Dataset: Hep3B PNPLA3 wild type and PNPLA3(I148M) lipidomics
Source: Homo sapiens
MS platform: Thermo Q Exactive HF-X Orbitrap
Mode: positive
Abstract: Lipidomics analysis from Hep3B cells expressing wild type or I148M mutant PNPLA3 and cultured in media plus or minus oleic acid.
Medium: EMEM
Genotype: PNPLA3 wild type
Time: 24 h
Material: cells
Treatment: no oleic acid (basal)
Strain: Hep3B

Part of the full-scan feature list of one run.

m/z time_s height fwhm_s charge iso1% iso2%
1549.1031 725 5.9e5 10 - - -
1528.1242 725 4.9e5 7 - - -
695.6444 726 7.7e5 8 - - -
723.5649 726 5.8e5 3 - - -
850.5586 727 1.1e6 12 - - -
746.6687 727 6.9e5 6 - - -
1313.1071 727 6.4e5 6 - - -
765.5246 727 6.4e5 9 - - -
713.6550 728 3.1e6 10 1 50 -
692.5583 728 3.0e6 21 1 48 15
818.5668 728 2.4e6 21 - - -
716.5566 728 2.3e6 34 - - -
667.6129 728 1.8e6 26 - - -
804.5505 728 1.1e6 21 - - -
1501.1022 728 1.0e6 10 1 71 -
1564.1259 728 8.7e5 7 - - -
1522.0783 728 7.1e5 8 1 119 -
1520.0663 728 5.6e5 8 - - -
678.5068 728 4.8e5 18 - - -
776.5179 729 2.4e6 4 1 40 -
1344.0782 729 9.5e5 7 1 82 43
282.2787 729 8.2e5 9 - - -
1293.0533 729 8.1e5 3 - - -
1124.9758 729 6.1e5 7 1 91 -
666.6014 729 5.9e5 21 - - -
796.6284 729 5.7e5 9 - - -
1292.0480 729 5.7e5 4 - - -
1098.0127 730 6.7e6 5 1 83 27
613.5184 730 4.9e6 7 1 42 13
264.2683 730 3.1e6 8 1 23 -
502.4977 730 2.7e6 8 1 42 -
576.4746 730 2.3e6 6 1 52 -
1076.0319 730 8.9e5 4 - - -
880.5896 730 6.6e5 6 - - -
685.2026 730 6.4e5 8 - - -
730.6827 730 6.4e5 7 - - -
539.5465 730 5.3e5 4 - - -
1500.0963 730 1.3e6 7 - - -
1306.0637 730 1.2e6 10 1 76 -
802.5348 730 8.9e5 8 - - -
890.6559 730 6.7e5 5 - - -
1277.8074 730 6.7e5 5 - - -
639.5340 730 5.5e5 8 - - -
1332.0801 730 5.4e5 4 - - -
582.5563 731 2.0e6 10 1 45 -
565.5184 731 9.0e5 9 1 44 -
848.6168 731 8.0e5 21 - - -
1078.7250 731 6.9e5 7 - - -
686.6271 732 3.9e6 32 - - -
864.5742 732 1.6e6 9 1 49 -
628.4989 732 1.1e6 35 - - -
668.6169 732 1.0e6 29 - - -
717.5595 732 8.7e5 28 - - -
1568.0839 732 8.2e5 4 1 80 79
693.6862 732 7.9e5 10 1 54 -
683.6566 732 7.7e5 26 - - -
526.5189 732 7.3e5 5 - - -
384.3255 732 6.0e5 15 - - -
641.5493 733 1.5e6 7 1 56 -
702.6510 733 1.2e6 27 - - -
828.5527 733 5.2e5 6 - - -
557.4446 733 4.9e5 10 - - -
582.5092 733 4.8e5 12 - - -
836.5425 734 5.4e6 13 1 58 -
591.5341 734 2.0e6 16 1 43 -
600.4678 734 1.2e6 37 - - -
452.3942 734 6.8e5 23 - - -
860.5403 734 6.6e5 11 1 61 -
313.3209 734 6.4e5 21 - - -
1079.7289 734 5.3e5 5 - - -
776.5438 735 4.9e6 11 1 41 13
918.6063 735 1.9e6 6 1 55 23
858.5228 735 7.0e5 14 - - -
852.5072 735 6.2e5 11 - - -
901.5782 735 6.1e5 10 - - -
894.6049 735 5.3e5 5 - - -
527.4342 735 5.2e5 25 - - -
658.5391 735 5.1e5 10 - - -
767.6266 735 5.0e5 16 - - -
719.6081 735 4.8e5 14 - - -
720.6098 735 4.8e5 7 - - -
681.6499 736 4.9e6 29 - - -
658.5094 736 1.5e6 28 - - -
1628.1091 736 1.0e6 7 1 97 57
805.5539 736 7.3e5 23 - - -
617.5503 736 6.3e5 12 - - -
728.5200 736 6.3e5 24 - - -
886.6313 737 2.5e6 14 1 54 -
718.6453 737 9.2e5 21 - - -
707.4903 737 5.1e5 11 - - -
419.3149 737 5.1e5 15 - - -
730.6819 737 6.1e5 8 - - -
526.4309 738 1.9e6 22 - - -
614.4833 738 1.8e6 33 1 40 -
274.2737 738 1.6e6 26 - - -
665.5980 738 1.4e6 36 - - -
729.6600 738 1.2e6 14 - - -
699.6032 738 1.0e6 20 - - -
352.2454 738 4.8e5 15 - - -
570.4569 739 2.1e6 30 - - -
